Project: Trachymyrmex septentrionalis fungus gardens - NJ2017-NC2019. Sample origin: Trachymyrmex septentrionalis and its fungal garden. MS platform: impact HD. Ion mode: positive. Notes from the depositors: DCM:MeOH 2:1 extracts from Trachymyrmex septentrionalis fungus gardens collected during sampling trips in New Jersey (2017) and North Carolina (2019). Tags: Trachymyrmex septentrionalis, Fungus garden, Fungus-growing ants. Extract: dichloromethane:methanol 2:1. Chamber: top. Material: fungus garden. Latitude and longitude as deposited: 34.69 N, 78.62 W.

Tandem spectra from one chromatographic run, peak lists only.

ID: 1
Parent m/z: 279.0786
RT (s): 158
92.0200=27
95.0314=7
107.0326=3
108.0170=63
109.0205=4
122.0455=10
123.0527=4
124.0615=100
125.0464=4
125.0640=6
155.9891=44
186.0144=28
204.0258=50
205.0276=4
213.0963=19
279.0781=13
$$$$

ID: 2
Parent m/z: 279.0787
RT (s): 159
65.0055=4
80.0171=3
92.0201=30
95.0298=8
103.0241=3
107.0325=5
108.0171=65
110.0326=5
120.0550=23
122.0456=9
123.0524=5
124.0612=100
125.0463=4
125.0634=4
148.9996=4
155.9892=37
186.0143=19
204.0262=45
205.0293=4
213.0964=21
279.0752=9
$$$$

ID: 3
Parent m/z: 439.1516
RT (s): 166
100.0820=1
147.0212=2
150.0548=2
211.0934=2
212.0636=1
246.0612=2
273.0705=2
387.9085=2
437.1636=1
437.2290=18
439.1522=100
$$$$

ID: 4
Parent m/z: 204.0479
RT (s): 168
89.0096=4
116.0233=13
144.0212=30
162.0334=100
163.0363=7
$$$$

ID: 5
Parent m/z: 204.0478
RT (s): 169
89.0092=4
116.0229=20
144.0219=34
162.0333=100
163.0382=6
$$$$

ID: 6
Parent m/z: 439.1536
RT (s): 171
107.0195=5
140.0443=7
165.0712=5
184.0546=59
186.0583=5
204.0844=5
216.0516=4
239.1254=4
293.0868=8
303.0025=5
366.1213=17
391.9382=5
414.9515=5
437.2105=11
439.1524=100
$$$$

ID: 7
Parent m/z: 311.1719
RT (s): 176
105.0428=3
120.0547=15
136.0480=4
159.0927=2
207.1190=4
309.1513=3
311.1728=100
$$$$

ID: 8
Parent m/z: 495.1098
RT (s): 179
84.9971=3
165.0013=4
296.1772=4
301.0256=3
318.0250=5
333.0508=100
334.0549=20
$$$$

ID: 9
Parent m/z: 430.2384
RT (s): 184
81.0383=6
99.0154=7
102.0630=7
115.0113=11
123.0913=18
159.0438=39
160.0475=4
216.1061=100
217.1085=15
242.1235=7
303.0382=3
430.2386=12
$$$$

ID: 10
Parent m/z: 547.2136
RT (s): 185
123.0220=3
189.1148=3
287.0411=4
293.1126=3
336.1044=3
350.1239=18
351.1473=3
355.1703=3
363.1291=3
545.1927=4
545.2626=4
547.2136=100
$$$$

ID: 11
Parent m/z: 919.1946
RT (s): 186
152.9927=4
287.0445=6
309.0244=5
317.0523=4
347.0667=5
369.0503=4
471.0860=100
472.0895=33
473.0885=6
481.1321=4
501.0954=8
531.1058=11
547.2208=4
$$$$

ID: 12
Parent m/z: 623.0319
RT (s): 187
269.9240=4
289.9311=5
329.9481=4
331.9445=9
351.9514=6
353.9474=5
373.9578=4
393.9638=20
413.9709=11
415.9669=11
455.9825=16
457.9789=5
475.9889=19
477.9855=31
478.9879=5
540.0034=86
541.0079=9
558.0148=29
623.0319=100
$$$$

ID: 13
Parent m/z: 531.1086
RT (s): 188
107.0593=6
123.0893=6
185.0255=17
187.0917=6
257.1019=5
269.1547=5
271.0786=4
287.0457=11
288.0427=5
347.0722=6
353.1559=5
368.0401=73
369.0494=85
369.2161=5
370.0538=16
421.0359=9
421.1414=5
439.0505=6
528.2527=7
529.2402=9
529.3088=5
531.1103=100
$$$$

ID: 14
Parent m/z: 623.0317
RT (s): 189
125.9662=4
269.9244=6
287.9359=4
289.9317=6
291.9264=4
309.9406=4
329.9487=4
331.9437=12
333.9400=5
351.9535=7
353.9459=4
373.9572=4
393.9648=23
395.9624=4
413.9706=15
415.9665=12
455.9832=17
457.9787=6
475.9902=21
477.9857=36
478.9881=4
540.0038=87
541.0061=10
558.0143=32
623.0320=100
$$$$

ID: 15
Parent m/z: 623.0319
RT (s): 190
205.0296=5
269.9244=5
287.9352=4
289.9320=7
291.9273=4
329.9494=5
331.9446=12
351.9517=8
353.9468=4
373.9576=5
393.9639=20
395.9597=5
413.9717=13
415.9669=14
455.9833=18
457.9783=7
475.9902=19
477.9858=35
478.9865=4
540.0043=94
541.0064=9
558.0159=31
623.0319=100
$$$$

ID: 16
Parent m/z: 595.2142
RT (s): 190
147.0201=2
167.0511=2
177.0333=3
184.0537=4
209.1034=2
245.0985=2
307.1361=2
323.1437=2
345.1218=3
347.0642=3
349.0944=2
367.1056=4
368.1161=5
381.1267=2
383.0998=3
398.1273=37
399.1325=11
400.1313=2
411.1376=2
421.2083=2
565.1996=4
593.1996=4
593.2516=3
593.3305=3
595.2144=100
$$$$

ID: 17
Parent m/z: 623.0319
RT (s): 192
125.9658=4
269.9237=4
287.9352=4
289.9310=7
290.9161=5
291.9279=4
331.9444=12
333.9392=4
351.9513=9
353.9473=5
373.9555=4
393.9636=24
395.9607=4
413.9712=13
415.9671=15
455.9832=18
457.9792=6
475.9894=21
477.9863=37
478.9810=4
540.0038=97
541.0053=10
558.0159=30
559.0205=5
623.0320=100
$$$$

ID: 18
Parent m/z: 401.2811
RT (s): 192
81.0393=5
95.0575=9
109.0393=5
135.0556=9
139.0491=6
323.0827=5
399.1964=6
399.2660=16
401.2812=100
$$$$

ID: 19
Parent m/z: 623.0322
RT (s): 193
125.9662=4
269.9225=4
274.9200=4
287.9341=4
289.9314=6
290.9150=4
291.9276=4
329.9483=4
331.9433=9
333.9389=4
351.9519=8
353.9497=4
373.9568=4
393.9641=20
413.9705=13
415.9669=12
455.9828=18
457.9791=5
475.9892=21
477.9850=35
478.9810=4
540.0037=91
541.0067=10
558.0151=28
623.0325=100
$$$$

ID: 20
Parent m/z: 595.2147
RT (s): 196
147.0214=53
153.0731=6
167.0527=8
175.0150=14
184.0546=16
196.0862=7
241.0617=7
287.0435=100
288.0473=22
289.0433=7
291.1477=6
295.1801=8
323.1382=8
383.0970=6
398.1269=15
399.1269=7
565.2150=11
593.2036=14
593.3125=18
595.2123=82
$$$$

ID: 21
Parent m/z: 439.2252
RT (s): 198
67.0202=1
107.0218=1
119.0617=1
137.0357=2
139.0144=1
145.0806=1
156.0185=1
157.0246=1
158.0326=1
161.0759=1
173.1136=1
181.0277=1
185.0247=1
186.0293=1
189.0437=1
193.0693=2
201.0190=1
203.0359=3
205.0337=1
229.0990=1
259.1534=6
263.0010=1
277.1666=5
278.1624=1
361.0357=1
368.1849=1
369.1810=14
370.1832=2
437.2089=3
439.2249=100
$$$$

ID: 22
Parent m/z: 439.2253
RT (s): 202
121.0393=2
124.9985=1
129.0428=1
131.0258=1
167.0484=3
169.0266=3
173.0407=1
181.0653=1
201.0152=1
201.0715=1
203.0355=5
210.1200=1
259.1553=6
277.1664=3
287.0944=1
369.1821=10
370.1841=2
405.9102=1
437.2086=9
437.2705=1
439.2260=100
$$$$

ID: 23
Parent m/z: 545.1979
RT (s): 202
219.0497=3
365.1128=100
366.1175=15
367.1220=4
543.2881=5
545.1979=84
$$$$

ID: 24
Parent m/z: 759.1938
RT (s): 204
109.0020=4
109.0741=4
119.0234=8
147.0210=15
184.0538=4
213.0750=23
214.0792=6
237.0736=4
243.0322=4
287.0432=100
288.0458=13
289.0465=5
339.0549=3
391.2053=3
515.1771=6
756.2954=4
$$$$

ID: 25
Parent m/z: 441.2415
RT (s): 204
81.0362=5
105.0435=6
137.0363=7
161.1112=4
167.0900=5
169.0273=6
183.0953=5
185.1129=7
203.0303=5
261.1739=10
279.1739=5
369.1800=6
438.2120=7
438.2553=6
439.1617=6
439.2271=21
441.2405=100
$$$$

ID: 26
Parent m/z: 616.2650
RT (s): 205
147.0211=11
163.0182=17
167.0502=8
181.0289=5
184.0475=4
204.0848=32
205.0866=6
220.0787=6
221.1112=6
275.1615=10
287.0452=5
290.9149=5
292.1885=21
293.1917=4
308.1847=20
331.9444=5
351.9510=6
393.9644=16
415.9595=5
436.2152=10
451.0985=4
452.1004=7
452.2111=5
453.1868=4
454.2286=100
455.2318=24
455.9865=9
456.2372=6
457.9757=5
470.2250=10
475.9932=15
477.9862=27
540.0048=38
558.0165=18
613.2302=4
614.2781=5
$$$$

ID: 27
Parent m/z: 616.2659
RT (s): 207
137.0337=9
147.0221=28
167.0483=32
184.0534=8
204.0874=20
245.1259=8
269.9194=8
287.0438=7
289.9359=12
292.1942=7
308.0165=25
308.1841=7
309.0261=39
327.1084=7
329.9489=7
331.0682=82
331.9408=8
332.0741=21
349.9554=10
351.9560=16
353.9472=7
373.1198=6
373.9590=10
393.9669=30
413.9706=13
415.9666=21
434.9607=6
452.2137=10
454.2304=28
455.2303=9
455.9811=28
457.9769=11
475.9898=24
477.9843=31
540.0034=100
558.0126=42
$$$$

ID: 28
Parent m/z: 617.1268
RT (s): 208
147.0205=17
167.0490=5
269.9235=4
287.0438=3
287.9358=3
289.9297=5
290.9154=4
291.9249=3
308.0186=10
309.0243=18
310.0293=4
329.9528=4
331.0695=25
331.9441=11
332.0701=4
351.9519=7
353.9506=7
371.9621=4
373.9549=3
379.0233=3
391.9641=3
393.9632=22
395.9620=4
411.9717=4
413.9693=12
415.9648=16
455.9837=20
457.9806=7
475.9894=23
477.9851=42
540.0040=100
558.0157=30
617.1255=89
$$$$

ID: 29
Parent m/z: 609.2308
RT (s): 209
147.0202=25
152.9948=4
159.0208=16
184.0515=5
189.0330=20
192.0773=4
203.0504=4
205.0302=6
217.0663=10
221.0685=4
234.0696=5
277.0911=5
287.0440=7
343.1037=5
361.0101=6
383.1413=11
397.1243=13
398.1142=4
412.1419=50
413.1479=23
414.1587=25
415.1607=5
607.3035=6
609.2303=100
$$$$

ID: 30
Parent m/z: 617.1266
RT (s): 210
125.9663=5
147.0217=10
167.0488=4
184.0541=4
267.9315=3
269.9266=3
274.9187=3
287.0428=5
287.9344=4
289.9297=6
290.9171=3
291.9297=4
308.0183=13
309.0244=13
309.9415=4
311.9359=5
331.0698=48
331.9427=10
332.0746=11
349.9576=3
351.9537=9
353.9456=3
373.9531=4
391.9682=4
393.9629=23
395.9623=4
413.9706=13
415.9670=15
455.9835=21
457.9774=6
475.9893=21
477.9851=38
540.0050=90
558.0161=29
602.0267=3
617.1271=100
$$$$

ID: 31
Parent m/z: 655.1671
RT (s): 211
119.0226=8
147.0213=100
148.0246=9
291.0725=5
347.0671=68
348.0698=10
$$$$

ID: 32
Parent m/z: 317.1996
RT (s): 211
91.0246=20
105.0405=5
107.0607=4
119.0231=30
121.0407=4
121.0742=10
131.0603=5
133.0773=4
143.0630=5
145.0790=16
147.0209=100
147.0940=17
148.0225=12
149.0721=16
171.0956=5
173.1107=7
175.0932=5
214.1149=4
215.1264=5
237.1429=6
254.1548=5
283.0825=5
315.1577=5
317.1985=14
$$$$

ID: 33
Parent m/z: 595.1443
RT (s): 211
119.0226=7
147.0212=100
148.0248=10
287.0429=65
288.0465=11
$$$$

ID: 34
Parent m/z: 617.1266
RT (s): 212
125.9664=4
147.0217=22
184.0517=4
245.9203=4
269.9229=5
287.0394=5
287.9362=3
289.9294=7
290.9163=5
291.9292=4
308.0182=17
309.0278=16
309.9392=3
311.9377=4
329.9510=4
331.0699=45
331.9439=15
332.0744=10
333.9353=3
351.9512=10
352.9368=6
353.9478=5
361.0176=3
371.9615=3
379.0229=4
391.9695=4
393.9632=20
413.9716=12
415.9674=12
455.9835=15
457.9761=7
475.9893=20
477.9870=36
540.0037=92
558.0171=31
617.1269=100
$$$$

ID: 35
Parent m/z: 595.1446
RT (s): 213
119.0229=5
147.0211=100
148.0249=12
287.0433=41
288.0468=7
291.0751=4
438.2346=3
$$$$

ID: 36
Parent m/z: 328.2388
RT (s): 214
71.0161=6
81.0383=6
93.0406=8
95.0555=15
105.0417=8
107.0592=6
109.0750=9
111.0519=4
112.0847=7
113.0702=4
121.0743=4
123.0572=3
125.0716=4
130.0977=83
131.1008=4
137.0690=5
138.1048=10
140.1209=8
147.0591=6
148.0883=6
149.0701=4
159.0588=4
161.0720=4
166.1024=44
167.0865=7
167.1057=4
169.0811=3
184.1135=100
185.1181=16
194.1352=12
201.0735=6
202.1253=22
209.1170=3
212.1500=10
283.1584=4
310.2302=4
$$$$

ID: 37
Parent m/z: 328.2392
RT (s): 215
79.0221=7
81.0390=9
93.0407=9
95.0564=14
99.0512=4
107.0567=10
109.0373=4
109.0733=5
111.0547=4
121.0751=7
122.0724=4
123.0903=3
125.0701=5
130.0982=39
131.0606=5
137.0718=5
138.1020=10
139.0860=6
140.0851=5
140.1201=11
143.0620=3
145.0800=4
148.0873=8
149.0733=5
166.1019=54
167.0865=4
167.1052=5
171.0926=4
184.1140=100
185.1160=8
194.1360=13
201.0736=7
202.1261=17
212.1455=12
237.1475=4
310.2251=4
$$$$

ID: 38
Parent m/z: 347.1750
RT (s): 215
107.0588=8
131.0601=6
145.0790=16
159.0587=24
161.0388=21
161.0731=6
163.0542=9
169.0810=10
171.0593=12
173.0515=13
173.0759=11
175.0669=7
175.0889=6
181.0814=6
185.0758=9
187.0933=11
195.0979=8
199.0927=5
201.0724=100
202.0757=6
213.0729=14
219.0570=6
219.0850=13
227.0908=37
243.1343=30
244.1385=6
255.1356=17
265.1225=6
265.1458=9
271.1311=88
272.1326=17
283.1312=52
284.1344=11
301.1440=80
302.1504=12
329.1409=50
$$$$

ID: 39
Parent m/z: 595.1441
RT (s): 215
147.0209=100
148.0249=11
181.0312=3
184.0540=8
207.0466=3
245.1666=3
287.0419=52
288.0485=4
333.2335=3
351.2052=3
556.2928=3
592.2634=3
592.3201=6
593.2327=6
593.3292=9
$$$$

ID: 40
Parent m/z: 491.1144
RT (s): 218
313.0239=17
314.0302=7
330.0274=22
331.0307=4
331.0734=3
345.0518=100
346.0556=21
$$$$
